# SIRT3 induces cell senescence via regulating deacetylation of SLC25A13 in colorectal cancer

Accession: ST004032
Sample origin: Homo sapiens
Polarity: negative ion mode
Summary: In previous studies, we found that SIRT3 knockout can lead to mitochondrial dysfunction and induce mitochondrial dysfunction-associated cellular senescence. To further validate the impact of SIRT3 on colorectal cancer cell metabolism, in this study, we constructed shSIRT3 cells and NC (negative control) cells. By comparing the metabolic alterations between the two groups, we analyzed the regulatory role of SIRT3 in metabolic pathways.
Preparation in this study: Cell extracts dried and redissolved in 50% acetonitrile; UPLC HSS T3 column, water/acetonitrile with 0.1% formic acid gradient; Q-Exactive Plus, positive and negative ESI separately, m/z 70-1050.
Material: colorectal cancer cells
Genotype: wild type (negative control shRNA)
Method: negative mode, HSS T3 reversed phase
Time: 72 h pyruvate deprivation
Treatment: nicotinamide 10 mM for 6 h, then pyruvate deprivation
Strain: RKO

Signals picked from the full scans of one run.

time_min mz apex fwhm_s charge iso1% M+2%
2.80 136.0385 2.5e5 66 - - -
2.80 154.0604 1.8e5 11 - - -
2.80 394.0387 1.7e5 7 - - -
2.82 969.1287 1.1e6 17 1 39 10
2.82 460.0274 3.9e5 22 - - -
2.82 502.9770 2.7e5 16 - - -
2.84 101.0225 1.8e6 6 - - -
2.84 99.0068 1.1e6 11 - - -
2.84 119.0330 3.5e5 44 - - -
2.84 991.1100 3.2e5 18 1 48 -
2.84 362.0683 2.6e5 17 - - -
2.84 164.0560 2.1e5 9 - - -
2.84 362.0795 1.7e5 13 - - -
2.85 96.9582 1.6e6 24 - - -
2.85 502.0577 6.2e5 13 - - -
2.85 402.9931 4.1e5 88 - - -
2.85 532.9860 3.4e5 11 1 36 -
2.85 650.5158 2.3e5 14 - - -
2.85 218.9430 2.0e5 20 - - -
2.87 127.0130 1.5e6 21 - - -
2.87 117.0131 2.6e5 9 - - -
2.87 115.0130 1.9e5 5 - - -
2.87 172.0962 1.8e5 39 - - -
2.87 206.9872 1.8e5 16 - - -
2.87 176.9733 1.8e5 6 - - -
2.89 302.0980 6.2e5 21 - - -
2.90 307.0323 8.3e5 32 - - -
2.92 655.0634 5.0e5 62 - - -
2.92 364.0805 4.5e5 13 - - -
2.92 118.0279 2.9e5 15 - - -
2.92 243.8799 2.2e5 13 - - -
2.94 691.0495 1.8e5 35 - - -
2.95 116.9764 2.2e5 19 - - -
2.97 251.9116 3.8e5 20 - - -
2.97 302.0321 2.7e5 18 - - -
2.97 625.5469 2.1e5 11 - - -
2.97 290.0868 1.6e5 15 - - -
2.99 257.0267 1.7e6 17 - - -
2.99 99.0069 1.3e6 14 - - -
2.99 130.0854 1.1e6 11 - - -
2.99 257.9461 7.9e5 18 - - -
2.99 633.5320 6.4e5 51 - - -
2.99 174.9762 4.3e5 21 - - -
2.99 657.0735 1.9e5 30 - - -
2.99 702.5301 1.9e5 11 - - -
2.99 441.0321 1.6e5 15 - - -
3.00 261.9405 1.1e6 21 - - -
3.00 216.9427 8.6e5 20 - - -
3.00 606.1122 8.3e5 53 - - -
3.00 793.0856 3.8e5 32 - - -
3.00 304.0323 3.1e5 18 - - -
3.00 301.0240 2.9e5 21 - - -
3.00 607.0944 2.5e5 6 - - -
3.00 610.0816 2.2e5 44 - - -
3.00 89.0193 2.2e5 9 - - -
3.00 337.0009 1.9e5 16 - - -
3.00 288.9641 1.9e5 14 - - -
3.02 185.0050 1.0e6 22 - - -
3.02 130.0491 8.6e5 111 - - -
3.02 233.9454 4.7e5 21 - - -
3.02 206.9137 3.4e5 20 - - -
3.02 397.0084 1.8e5 8 - - -
3.04 287.9561 9.8e5 15 - - -
3.04 606.0208 8.8e5 82 - - -
3.04 634.0321 7.5e5 31 2 54 -
3.04 201.9953 7.2e5 21 - - -
3.04 937.0714 2.5e5 11 - - -
3.04 200.9701 2.1e5 14 - - -
3.04 442.0153 2.0e5 5 - - -
3.04 258.0301 1.8e5 6 - - -
3.05 609.0799 1.2e6 86 - - -
3.05 656.0716 7.7e5 70 - - -
3.05 347.0291 5.8e5 20 1 20 -
3.05 622.0658 5.2e5 54 1 24 -
3.05 638.0621 5.0e5 42 - - -
3.05 936.5692 4.8e5 13 - - -
3.05 214.9947 4.0e5 20 - - -
3.05 607.1263 2.3e5 48 - - -
3.05 117.0577 2.1e5 10 - - -
3.05 422.1223 1.9e5 18 - - -
3.05 746.9985 1.8e5 30 - - -
3.05 606.1666 1.5e5 12 - - -
3.05 352.0109 1.5e5 5 - - -
3.07 432.1182 4.2e5 14 - - -
3.07 606.1522 2.4e5 44 - - -
3.07 654.0567 2.3e5 31 - - -
3.07 690.0231 2.1e5 45 - - -
3.07 482.0973 2.0e5 10 - - -
3.07 236.9767 2.0e5 17 - - -
3.07 620.0507 1.8e5 17 - - -
3.07 735.5599 1.5e5 3 - - -
3.09 606.1380 4.4e5 56 - - -
3.09 625.0452 2.3e5 41 - - -
3.09 116.0698 1.9e5 18 - - -
3.09 607.1153 1.9e5 39 - - -
3.09 306.0278 1.5e5 9 - - -
3.10 231.0972 9.6e5 15 1 11 -
3.10 698.5757 7.6e5 22 - - -
3.10 151.5191 3.8e5 83 - - -
3.10 361.0877 3.1e5 11 - - -
3.10 947.0581 2.6e5 20 2 104 -
3.10 468.1272 2.3e5 23 - - -
3.10 606.5450 2.1e5 35 - - -
3.10 937.5708 1.7e5 17 - - -
3.12 142.0491 9.4e5 131 - - -
3.12 790.0770 6.6e5 28 - - -
3.12 604.0669 4.5e5 67 - - -
3.12 936.0678 4.4e5 24 - - -
3.12 213.0866 2.9e5 9 - - -
3.12 700.9944 2.3e5 26 - - -
3.12 173.0074 2.1e5 17 - - -
3.12 628.5557 2.1e5 9 - - -
3.12 635.5323 2.0e5 10 2 73 -
3.12 795.0816 1.6e5 22 - - -
3.14 438.1167 5.9e5 25 - - -
3.14 605.5882 2.5e5 34 - - -
3.15 698.0746 1.2e6 26 1 48 -
3.15 606.0316 7.8e5 55 - - -
3.17 116.9266 1.9e6 20 - - -
3.17 681.5163 2.5e5 10 - - -
3.17 858.0635 1.6e5 17 - - -
3.19 221.9013 2.4e5 52 - - -
3.19 141.9106 1.7e5 14 - - -
3.19 204.0320 1.5e5 13 - - -
3.19 277.0197 1.5e5 10 - - -
3.20 147.0280 1.2e6 15 - - -
3.20 88.0385 1.1e6 10 - - -
3.20 791.0836 4.2e5 32 - - -
3.20 921.1718 2.8e5 15 - - -
3.20 280.0122 2.8e5 14 - - -
3.20 353.0766 2.0e5 13 - - -
3.20 198.0732 1.5e5 12 - - -
3.22 321.0137 8.4e5 20 - - -
3.22 247.0922 2.0e5 13 - - -
3.22 162.0754 1.8e5 11 - - -
3.22 319.0346 1.6e5 10 - - -
3.22 162.8916 1.6e5 22 - - -
3.22 293.0067 1.6e5 8 - - -
3.24 275.0087 8.6e5 17 - - -
3.24 278.0166 4.8e5 26 - - -
3.24 491.1919 3.0e5 12 1 29 -
3.24 160.0597 2.0e5 15 - - -
3.24 174.0754 1.8e5 23 - - -
3.25 134.0453 1.6e6 4 - - -
3.25 276.0164 1.2e6 18 - - -
3.25 406.1027 9.4e5 15 1 21 -
3.25 151.0243 7.6e5 20 - - -
3.25 317.0193 7.3e5 16 - - -
3.25 363.1057 6.8e5 14 1 18 40
3.25 360.0974 6.1e5 12 - - -
3.25 324.0306 3.9e5 29 - - -
3.25 541.1701 2.8e5 13 - - -
3.25 89.0193 2.2e5 12 - - -
3.25 131.0888 2.2e5 17 - - -
3.25 361.1051 2.0e5 8 - - -
3.25 433.9466 1.8e5 5 - - -
3.27 121.0276 1.4e6 5 - - -
3.27 248.9205 4.1e5 36 - - -
3.27 456.0829 3.9e5 12 - - -
3.27 413.0848 2.8e5 14 - - -
3.27 473.0721 2.6e5 9 - - -
3.27 265.9877 2.6e5 15 - - -
3.27 411.0842 2.5e5 13 - - -
3.27 318.0753 2.1e5 8 - - -
3.27 326.1092 1.8e5 11 - - -
3.27 275.0875 1.8e5 25 - - -
3.27 82.9523 1.6e5 24 - - -
3.29 604.0564 2.6e5 24 1 42 -
3.30 90.0258 1.4e6 162 - - -
3.30 135.0293 1.3e6 37 - - -
3.30 410.0763 2.0e5 18 - - -
3.30 144.0284 2.0e5 21 - - -
3.30 245.0765 2.0e5 23 - - -
3.30 971.1498 1.8e5 13 - - -
3.32 96.8356 3.6e5 8 - - -
3.35 238.0238 2.7e5 23 - - -
3.35 308.0612 2.3e5 26 - - -
3.37 163.0383 1.7e5 18 - - -
3.38 249.0560 2.3e5 12 - - -
3.38 300.0241 1.6e5 17 - - -
3.38 148.0419 1.5e5 22 - - -
3.40 723.0646 6.4e5 13 2 60 -
3.40 840.0565 5.1e5 15 1 69 -
3.40 366.9983 4.5e5 15 1 23 -
3.40 131.0524 3.9e5 26 - - -
3.40 506.0610 3.1e5 8 - - -
3.40 843.0650 2.6e5 12 - - -
3.40 212.0549 2.3e5 14 - - -
3.40 242.0656 2.0e5 16 - - -
3.40 93.0327 1.8e5 17 - - -
3.40 150.0542 1.8e5 20 - - -
3.42 383.1208 9.6e5 11 1 25 -
3.42 324.9877 7.9e5 10 - - -
3.42 196.0599 6.0e5 15 - - -
3.42 325.9959 4.9e5 12 - - -
3.42 327.9959 4.4e5 11 - - -
3.42 523.0513 3.5e5 9 - - -
3.42 329.9912 2.0e5 10 - - -
3.42 226.0706 1.5e5 11 - - -
3.43 121.0276 1.7e6 7 - - -
3.43 134.0453 1.7e6 11 - - -
3.43 248.0527 1.6e6 21 - - -
3.43 127.0130 1.4e6 56 - - -
3.43 91.0018 9.4e5 32 - - -
3.43 370.9928 7.5e5 11 1 16 -
3.43 424.1345 5.3e5 9 1 19 -
3.43 264.0268 1.8e5 18 - - -
3.43 265.0431 1.6e5 9 - - -
3.45 101.0225 1.8e6 23 - - -
3.45 305.0977 6.7e5 20 - - -
3.47 88.0385 1.6e6 18 - - -
3.47 342.0944 6.6e5 38 - - -
3.47 134.8631 3.0e5 45 - - -
3.47 198.0367 3.0e5 26 - - -
3.47 164.0335 1.9e5 298 - - -
3.48 374.1190 7.4e5 11 1 13 -
3.48 274.9723 2.2e5 10 - - -
3.48 727.9779 1.7e5 6 - - -
3.50 153.0175 1.5e5 20 - - -
3.51 160.8401 5.2e5 32 - - -
3.51 162.8372 4.6e5 61 - - -
3.51 290.8914 1.9e5 9 - - -
3.51 292.8885 1.8e5 7 - - -
3.53 707.9976 2.7e5 31 1 45 44
3.53 205.0338 2.2e5 41 - - -
3.53 89.0193 2.1e5 10 - - -
3.55 187.8593 4.8e5 60 - - -
3.55 726.9707 2.5e5 28 - - -
3.55 392.0735 2.5e5 27 - - -
3.55 425.0685 1.5e5 16 - - -
3.56 363.0334 1.2e6 37 - - -
3.56 372.1046 1.7e5 19 - - -
3.60 253.0915 2.4e5 15 - - -
3.60 213.8877 2.3e5 19 - - -
3.60 203.0481 1.9e5 15 - - -
3.63 422.0858 1.4e6 20 - - -
3.63 364.0368 1.8e5 22 - - -
3.65 119.0331 3.4e5 29 - - -
3.65 164.9553 1.6e5 16 - - -
3.66 142.0491 9.3e5 28 - - -
3.70 133.0487 9.7e5 5 - - -
3.70 423.0893 2.3e5 15 - - -
3.71 103.0382 8.3e5 34 - - -
3.71 222.8284 5.6e5 110 - - -
3.71 281.9487 1.8e5 14 - - -
3.73 121.0276 1.6e6 21 - - -
3.73 336.0588 1.5e5 16 - - -
3.75 235.9431 1.5e5 9 - - -
3.76 134.0453 1.7e6 6 - - -
3.78 255.8208 2.1e5 34 - - -
3.80 257.8181 2.2e5 40 - - -
3.81 330.0595 1.5e6 30 1 11 -
3.81 129.0538 5.8e5 181 - - -
3.81 189.8563 3.2e5 46 - - -
3.81 129.9739 2.9e5 123 - - -
3.81 667.0609 1.6e5 16 - - -
3.81 136.8612 1.6e5 8 - - -
3.83 633.1242 5.1e5 17 - - -
3.83 554.1209 2.5e5 10 - - -
3.83 245.9819 2.1e5 19 - - -
3.83 271.9302 1.8e5 12 - - -
3.85 132.8660 5.1e5 49 - - -
3.85 664.0535 3.9e5 13 1 51 -
3.85 425.0684 2.0e5 15 - - -
3.85 174.0213 1.6e5 9 - - -
3.86 134.0453 1.6e6 9 - - -
3.86 742.0652 8.5e5 49 1 32 -
3.86 282.0381 2.7e5 26 - - -
3.88 102.9549 2.7e5 97 - - -
3.88 635.0628 1.8e5 23 - - -
3.88 257.0767 1.6e5 11 - - -
3.90 391.1342 2.6e5 15 - - -
3.90 371.9194 2.2e5 19 - - -
3.90 327.0222 2.0e5 22 - - -
3.90 341.0282 1.6e5 22 - - -
3.91 133.0487 1.5e6 19 - - -
3.91 96.8362 2.9e5 7 - - -
3.91 279.0640 2.7e5 15 - - -
3.91 338.0651 1.7e5 15 - - -
3.93 101.0225 2.0e6 18 - - -
3.93 91.0018 9.5e5 32 - - -
3.93 129.0174 9.4e5 141 - - -
3.93 243.0739 3.1e5 24 - - -
3.93 401.9066 2.2e5 19 - - -
3.93 243.0714 2.1e5 19 - - -
3.93 319.0771 1.9e5 26 - - -
3.95 140.0334 4.7e5 25 - - -
3.95 357.0537 3.2e5 23 - - -
3.95 153.0287 2.0e5 14 - - -
3.95 112.0214 1.8e5 22 - - -
3.96 333.0562 1.6e6 20 - - -
3.96 200.0549 7.7e5 24 - - -
3.96 424.5665 5.2e5 25 - - -
3.96 259.0560 4.1e5 18 - - -
3.96 305.0613 3.1e5 12 - - -
3.96 334.0960 1.8e5 13 - - -
3.96 384.9908 1.7e5 20 - - -
3.98 344.9859 4.2e5 20 - - -
3.98 243.0506 3.7e5 14 - - -
3.98 277.0665 2.0e5 12 - - -
4.00 404.9731 4.4e5 20 - - -
4.00 377.1186 3.0e5 15 - - -
4.00 390.9914 1.9e5 18 - - -
4.00 346.9815 1.6e5 14 - - -
4.01 134.0453 1.6e6 6 - - -
4.01 311.0484 1.6e6 23 - - -
4.01 341.0375 1.2e6 23 1 23 -
4.01 110.0228 9.9e5 26 1 8 -
4.01 377.9543 9.7e5 26 1 14 32
4.01 142.0491 8.6e5 23 - - -
4.01 407.8959 8.4e5 21 - - -
4.01 540.0396 6.0e5 11 1 27 -
4.01 152.0335 4.7e5 25 - - -
4.01 275.0509 4.0e5 15 - - -
4.01 244.0581 3.5e5 23 - - -
4.01 546.6014 2.5e5 17 2 56 -
4.01 360.9968 2.4e5 22 - - -
4.01 334.0597 2.3e5 15 - - -
4.01 383.0564 2.3e5 5 - - -
4.01 385.9877 2.1e5 22 - - -
4.01 379.0355 1.9e5 19 - - -
4.03 333.0926 9.3e5 21 - - -
4.03 383.9887 7.8e5 21 - - -
4.03 342.9854 7.7e5 20 - - -
4.03 455.9700 3.5e5 17 - - -
4.03 451.0221 2.6e5 7 - - -
4.03 332.9568 1.6e5 17 - - -
4.06 117.0174 1.8e6 95 - - -
4.06 394.9443 3.4e5 24 - - -
4.08 180.8979 2.6e5 117 - - -
4.08 226.8225 2.0e5 67 - - -
4.11 346.0543 1.5e6 44 - - -
4.11 137.0225 7.0e5 203 - - -
4.11 201.8005 4.5e5 91 - - -
4.11 89.0190 1.8e5 7 - - -
4.13 103.9183 7.5e5 74 - - -
4.13 302.0504 5.2e5 18 - - -
4.13 336.0857 3.5e5 18 - - -
4.15 320.0907 1.0e6 16 1 11 -
4.15 119.0331 3.2e5 15 - - -
4.18 347.0580 1.7e5 32 - - -
4.20 203.8429 1.5e5 68 - - -
4.25 177.8430 1.6e5 57 - - -
4.26 124.8893 1.9e5 61 - - -
4.26 219.8611 1.7e5 67 - - -
4.28 101.0225 1.9e6 25 - - -
4.28 224.8255 4.9e5 110 - - -
4.31 232.8573 2.9e5 70 - - -
4.31 234.8544 1.9e5 65 - - -
4.33 207.8352 1.8e6 66 - - -
4.33 209.8323 6.6e5 65 - - -
4.33 122.8923 5.3e5 73 - - -
4.33 193.8139 2.7e5 90 - - -
4.35 103.9183 8.2e5 12 - - -
4.35 303.0821 5.9e5 21 1 16 -
4.35 191.9446 1.6e5 83 - - -
4.36 164.0560 9.8e5 13 1 9 -
4.36 187.8719 3.8e5 65 - - -
4.38 199.8034 2.0e6 92 1 2 -
4.38 205.8381 1.9e6 65 - - -
4.41 134.0453 1.7e6 13 - - -
4.41 217.8641 9.1e5 72 - - -
4.43 131.0331 8.5e5 26 - - -
4.45 189.9299 2.4e5 283 - - -
4.46 161.0437 1.9e6 32 1 8 -
4.48 116.9266 1.9e6 7 - - -
4.48 190.0704 1.7e6 27 1 8 -
4.48 435.1173 2.5e5 19 - - -
4.50 146.0440 5.4e5 40 - - -
4.51 162.0403 2.4e5 19 - - -
4.51 89.0192 1.9e5 5 - - -
4.53 116.9266 2.0e6 5 - - -
4.53 96.9677 2.0e6 17 - - -
4.53 96.9582 9.4e5 36 - - -
4.58 101.0225 1.8e6 4 - - -
4.58 318.0751 9.0e5 17 - - -
4.60 215.8670 1.4e6 73 - - -
4.60 103.9183 8.6e5 11 - - -
4.60 260.0223 3.3e5 29 - - -
4.60 189.8689 2.5e5 66 - - -
4.61 116.9266 2.1e6 8 - - -
4.61 242.8862 3.3e5 74 - - -
4.61 257.0767 3.2e5 36 - - -
4.63 209.9174 1.7e5 97 - - -
4.66 134.0453 1.6e6 4 - - -
4.68 119.0331 3.6e5 35 - - -
4.68 89.0252 2.4e5 18 - - -
4.70 137.0225 5.7e5 64 1 10 -
4.71 159.8583 2.2e5 71 - - -
4.71 312.1075 2.0e5 29 - - -
4.73 174.9544 9.0e5 267 - - -
4.75 116.9266 2.0e6 9 - - -
4.75 157.8612 3.2e5 95 - - -
4.77 245.8935 2.3e5 62 - - -
4.80 243.8982 5.6e5 66 - - -
4.82 125.0338 7.5e5 24 - - -
4.85 96.9677 1.9e6 9 - - -
4.87 103.9183 8.8e5 16 - - -
4.90 241.8977 2.5e5 66 - - -
4.90 236.0775 1.8e5 19 - - -
